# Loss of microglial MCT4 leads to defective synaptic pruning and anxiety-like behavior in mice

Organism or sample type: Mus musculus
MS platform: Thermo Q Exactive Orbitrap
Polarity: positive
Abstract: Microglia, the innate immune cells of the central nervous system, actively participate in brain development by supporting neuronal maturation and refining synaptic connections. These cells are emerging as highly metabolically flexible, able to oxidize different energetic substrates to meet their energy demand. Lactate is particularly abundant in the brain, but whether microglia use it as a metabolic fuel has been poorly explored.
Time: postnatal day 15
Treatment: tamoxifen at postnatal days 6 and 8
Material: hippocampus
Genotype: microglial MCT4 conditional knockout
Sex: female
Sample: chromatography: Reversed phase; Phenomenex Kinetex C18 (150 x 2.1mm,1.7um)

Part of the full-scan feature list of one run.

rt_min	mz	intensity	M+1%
1.83	202.159	5.3e4	-
1.83	114.558	5.3e4	-
1.83	454.293	5.1e4	-
1.83	126.022	5.0e4	-
1.83	81.070	4.8e4	-
1.83	303.059	4.7e4	-
1.83	116.053	4.7e4	-
1.83	255.232	3.9e4	-
1.83	354.933	3.6e4	-
1.83	77.043	3.5e4	-
1.83	139.112	3.3e4	-
1.85	390.207	4.0e5	36
1.85	132.035	1.1e5	-
1.85	426.358	1.0e5	-
1.85	394.743	4.7e4	-
1.85	422.762	4.4e4	-
1.85	402.735	4.3e4	-
1.85	101.060	3.0e4	-
1.85	136.076	2.7e4	-
1.86	81.521	5.9e5	-
1.86	404.222	4.2e5	32
1.86	494.324	2.6e5	-
1.86	131.035	1.7e5	-
1.86	190.072	1.5e5	-
1.86	84.066	1.3e5	-
1.86	115.074	1.1e5	-
1.86	420.764	9.6e4	-
1.86	525.375	8.5e4	-
1.86	385.754	8.0e4	-
1.86	520.340	6.9e4	-
1.86	478.330	6.7e4	-
1.86	415.764	6.4e4	-
1.86	274.625	5.6e4	-
1.86	73.047	5.0e4	-
1.86	139.998	4.2e4	-
1.86	84.619	3.8e4	-
1.86	417.751	2.9e4	-
1.86	414.755	2.8e4	-
1.86	431.756	1.6e5	-
1.86	299.633	1.0e5	42
1.86	410.762	1.0e5	-
1.86	566.322	5.1e4	-
1.86	433.266	4.1e4	-
1.86	407.260	3.9e4	-
1.86	132.056	3.8e4	-
1.86	397.325	3.7e4	-
1.86	80.948	2.4e4	-
1.86	157.029	2.3e4	-
1.87	406.759	4.2e4	-
1.87	202.126	3.5e4	-
1.87	310.664	3.3e4	-
1.87	182.962	2.3e4	-
1.87	282.624	2.1e4	-
1.87	401.728	1.9e4	-
1.88	257.222	6.7e5	-
1.88	101.071	4.8e5	7
1.88	418.748	4.4e5	57
1.88	81.521	3.6e5	-
1.88	526.293	3.6e5	28
1.88	393.740	3.3e5	50
1.88	524.372	3.3e5	-
1.88	544.340	3.2e5	32
1.88	496.340	3.2e5	-
1.88	68.993	2.2e5	-
1.88	430.748	2.0e5	62
1.88	415.262	1.6e5	12
1.88	97.076	1.6e5	-
1.88	804.553	1.5e5	44
1.88	290.610	1.3e5	-
1.88	274.274	1.2e5	-
1.88	464.314	1.1e5	-
1.88	434.233	1.0e5	-
1.88	141.103	1.0e5	-
1.88	117.066	9.8e4	-
1.88	610.336	9.3e4	38
1.88	332.331	9.0e4	-
1.88	216.142	8.3e4	-
1.88	495.328	7.8e4	-
1.88	270.316	7.7e4	-
1.88	732.609	7.3e4	-
1.88	755.540	7.2e4	-
1.88	414.254	7.1e4	-
1.88	389.728	7.1e4	-
1.88	411.264	6.1e4	-
1.88	414.282	4.8e4	-
1.88	439.302	4.8e4	-
1.88	423.770	4.4e4	-
1.88	728.521	4.2e4	-
1.88	413.780	4.1e4	-
1.88	386.256	3.2e4	-
1.88	427.362	3.0e4	-
1.88	392.743	2.8e4	-
1.88	297.243	2.7e4	-
1.88	309.206	2.3e4	-
1.88	183.982	2.2e4	-
1.88	110.017	2.0e5	-
1.88	502.293	1.7e5	28
1.88	95.060	1.5e5	-
1.88	84.508	1.4e5	-
1.88	102.066	1.0e5	-
1.88	780.554	9.8e4	-
1.88	570.283	8.4e4	38
1.88	406.747	8.0e4	-
1.88	401.246	8.0e4	52
1.88	423.741	6.7e4	-
1.88	432.763	6.6e4	-
1.88	480.309	6.4e4	-
1.88	84.619	6.3e4	-
1.88	428.269	5.9e4	-
1.88	884.544	4.1e4	-
1.88	470.237	3.9e4	-
1.88	775.546	3.3e4	-
1.88	172.153	3.0e4	-
1.88	130.035	2.9e4	-
1.88	403.237	2.5e4	-
1.88	176.056	2.1e4	-
1.89	421.771	7.5e4	53
1.89	828.552	5.8e4	57
1.89	253.144	6.8e4	-
1.89	747.610	4.5e4	-
1.89	776.559	3.9e4	-
1.90	140.011	5.1e5	-
1.90	205.060	1.9e5	-
1.90	127.016	1.2e5	-
1.91	432.257	1.2e5	-
1.91	200.165	9.4e4	-
1.91	530.324	8.7e4	-
1.91	830.568	7.9e4	54
1.91	86.951	7.7e4	-
1.91	232.137	6.9e4	-
1.91	748.528	5.2e4	58
1.91	411.740	3.7e4	-
1.91	855.572	3.5e4	-
1.91	357.302	3.4e4	-
1.91	880.512	3.3e4	-
1.91	112.520	3.3e4	-
1.91	361.274	3.3e4	-
1.91	141.091	3.2e4	-
1.91	424.242	2.9e4	-
1.91	594.377	2.9e4	-
1.91	622.409	2.7e4	-
1.91	799.038	2.6e4	-
1.91	78.503	1.9e4	-
1.91	772.079	1.9e4	-
1.91	105.045	1.8e4	-
1.91	385.274	1.8e4	-
1.91	327.272	1.6e4	-
1.92	734.570	7.0e5	47
1.92	808.585	6.6e5	52
1.92	372.311	5.3e5	21
1.92	786.602	4.3e5	54
1.92	706.539	4.0e5	47
1.92	186.131	3.7e5	-
1.92	758.570	3.2e5	46
1.92	792.555	2.4e5	56
1.92	788.616	2.2e5	43
1.92	84.508	2.1e5	-
1.92	724.528	1.4e5	51
1.92	750.544	1.2e5	-
1.92	754.537	1.2e5	-
1.92	832.586	1.2e5	66
1.92	768.555	1.1e5	49
1.92	756.553	7.9e4	71
1.92	207.124	7.9e4	-
1.92	746.607	7.9e4	-
1.92	81.393	7.6e4	-
1.92	774.543	6.8e4	-
1.92	184.074	6.2e4	-
1.92	781.558	5.7e4	-
1.92	154.986	5.0e4	-
1.92	421.266	4.8e4	-
1.92	87.062	3.6e4	-
1.92	81.505	3.3e4	-
1.92	731.543	3.2e4	-
1.92	89.841	3.0e4	-
1.92	788.047	2.9e4	54
1.92	767.543	2.8e4	-
1.92	790.539	2.7e4	-
1.92	740.523	2.3e4	-
1.92	81.617	2.0e4	-
1.92	255.159	1.9e4	-
1.92	151.131	1.9e4	-
1.92	99.044	1.5e4	-
1.92	300.290	4.2e5	22
1.92	226.180	1.6e5	-
1.92	244.191	1.5e5	-
1.92	282.279	1.4e5	18
1.92	111.522	6.0e4	-
1.92	246.243	5.1e4	-
1.92	752.558	5.0e4	51
1.92	704.523	4.4e4	-
1.92	621.304	2.8e4	-
1.92	580.361	2.7e4	-
1.92	315.134	2.5e4	-
1.92	209.154	2.4e4	-
1.92	84.731	2.4e4	-
1.92	796.583	1.8e4	-
1.92	650.439	1.8e4	-
1.92	89.729	1.6e4	-
1.93	104.107	6.6e4	-
